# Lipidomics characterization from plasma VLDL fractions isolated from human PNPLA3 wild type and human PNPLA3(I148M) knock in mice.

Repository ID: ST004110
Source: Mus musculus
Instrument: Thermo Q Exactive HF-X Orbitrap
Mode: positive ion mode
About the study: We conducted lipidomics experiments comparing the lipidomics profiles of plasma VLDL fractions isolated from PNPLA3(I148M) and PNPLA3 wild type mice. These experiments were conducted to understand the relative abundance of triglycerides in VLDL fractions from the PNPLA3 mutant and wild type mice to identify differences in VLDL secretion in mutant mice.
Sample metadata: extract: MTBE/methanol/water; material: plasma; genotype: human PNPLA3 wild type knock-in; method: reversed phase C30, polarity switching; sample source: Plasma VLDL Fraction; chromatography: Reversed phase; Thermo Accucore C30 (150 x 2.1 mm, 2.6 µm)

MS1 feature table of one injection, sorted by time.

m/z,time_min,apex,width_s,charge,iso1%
241.096,14.33,1.0e5,49,-,-
452.358,14.35,1.4e5,65,-,-
532.440,14.36,4.2e5,8,1,35
295.224,14.36,1.4e5,70,-,-
258.156,14.36,1.2e5,160,-,-
744.674,14.36,1.2e5,14,-,-
270.156,14.36,1.0e5,20,-,-
515.413,14.38,1.9e5,6,-,-
256.087,14.38,1.3e5,48,-,-
341.157,14.38,9.8e4,27,-,-
223.070,14.39,1.2e5,32,-,-
353.230,14.39,1.1e5,26,-,-
263.187,14.39,1.0e5,49,-,-
267.193,14.40,1.2e5,51,-,-
343.045,14.40,1.0e5,9,-,-
311.256,14.42,1.6e5,71,-,-
277.069,14.42,1.5e5,178,-,-
265.091,14.42,1.2e5,9,-,-
378.321,14.43,1.3e5,30,-,-
668.618,14.43,1.2e5,13,-,-
560.522,14.43,1.2e5,11,-,-
268.102,14.43,1.1e5,15,-,-
211.144,14.45,9.6e4,14,-,-
487.361,14.46,1.1e5,6,-,-
209.165,14.46,1.0e5,36,-,-
321.240,14.46,1.0e5,11,-,-
559.518,14.48,2.6e5,13,-,-
339.214,14.48,1.2e5,79,-,-
476.307,14.48,1.0e5,13,-,-
409.372,14.48,9.7e4,22,-,-
786.686,14.48,9.5e4,7,-,-
393.334,14.49,1.2e5,24,-,-
311.145,14.49,1.1e5,12,-,-
271.177,14.49,1.1e5,11,-,-
537.536,14.51,4.1e5,15,1,50
494.476,14.51,1.2e5,7,-,-
667.663,14.51,1.2e5,14,-,-
365.193,14.51,9.9e4,7,-,-
295.249,14.52,1.4e5,140,-,-
341.230,14.52,1.1e5,17,-,-
226.168,14.52,1.0e5,5,-,-
981.860,14.54,4.7e5,10,1,72
1068.943,14.54,3.9e5,9,1,70
246.214,14.54,1.8e5,8,-,-
1096.970,14.54,1.7e5,8,-,-
665.601,14.54,1.4e5,12,-,-
251.459,14.54,1.3e5,6,-,-
251.710,14.54,1.2e5,5,-,-
546.286,14.54,1.0e5,11,-,-
248.187,14.54,1.0e5,11,-,-
1041.929,14.55,3.2e5,8,-,-
245.963,14.55,2.9e5,9,2,35
1067.945,14.55,2.4e5,8,-,-
245.971,14.55,2.0e5,8,-,-
1098.975,14.55,2.0e5,5,-,-
790.589,14.55,1.9e5,12,-,-
246.222,14.55,1.4e5,7,-,-
1113.968,14.55,1.3e5,4,-,-
409.255,14.55,1.0e5,15,-,-
243.019,14.55,9.8e4,9,-,-
1003.842,14.57,4.4e5,11,1,71
998.887,14.57,2.9e5,9,1,64
1158.013,14.57,2.3e5,8,1,89
333.240,14.57,1.3e5,53,-,-
339.051,14.57,1.2e5,44,-,-
246.120,14.57,1.1e5,11,-,-
1051.971,14.58,2.0e5,6,1,78
1007.942,14.58,1.9e5,8,-,-
266.197,14.58,1.6e5,78,-,-
1048.975,14.58,1.5e5,5,-,-
366.139,14.58,1.4e5,222,-,-
476.307,14.58,1.1e5,14,-,-
224.159,14.58,1.1e5,8,-,-
689.525,14.58,9.5e4,10,-,-
629.503,14.59,1.2e5,19,-,-
961.891,14.61,1.9e5,8,-,-
364.305,14.61,1.1e5,20,-,-
321.240,14.61,1.0e5,9,-,-
313.996,14.61,1.0e5,23,-,-
331.209,14.61,1.0e5,10,-,-
1022.961,14.62,1.4e5,9,-,-
256.087,14.62,1.3e5,14,-,-
266.138,14.64,1.2e5,11,-,-
429.319,14.65,1.2e5,30,-,-
372.280,14.65,1.2e5,10,-,-
263.187,14.65,1.2e5,4,-,-
595.524,14.65,1.2e5,11,-,-
667.663,14.65,1.0e5,7,-,-
353.230,14.67,1.0e5,9,-,-
430.364,14.67,1.0e5,5,-,-
808.584,14.68,1.2e5,11,-,-
768.554,14.70,1.8e5,6,-,-
786.686,14.70,1.1e5,10,-,-
565.481,14.71,1.0e5,13,-,-
249.146,14.74,1.2e5,7,-,-
506.513,14.76,1.3e5,26,-,-
265.091,14.76,1.3e5,33,-,-
309.167,14.76,9.9e4,6,-,-
560.525,14.79,2.1e5,16,-,-
625.577,14.79,1.6e5,12,-,-
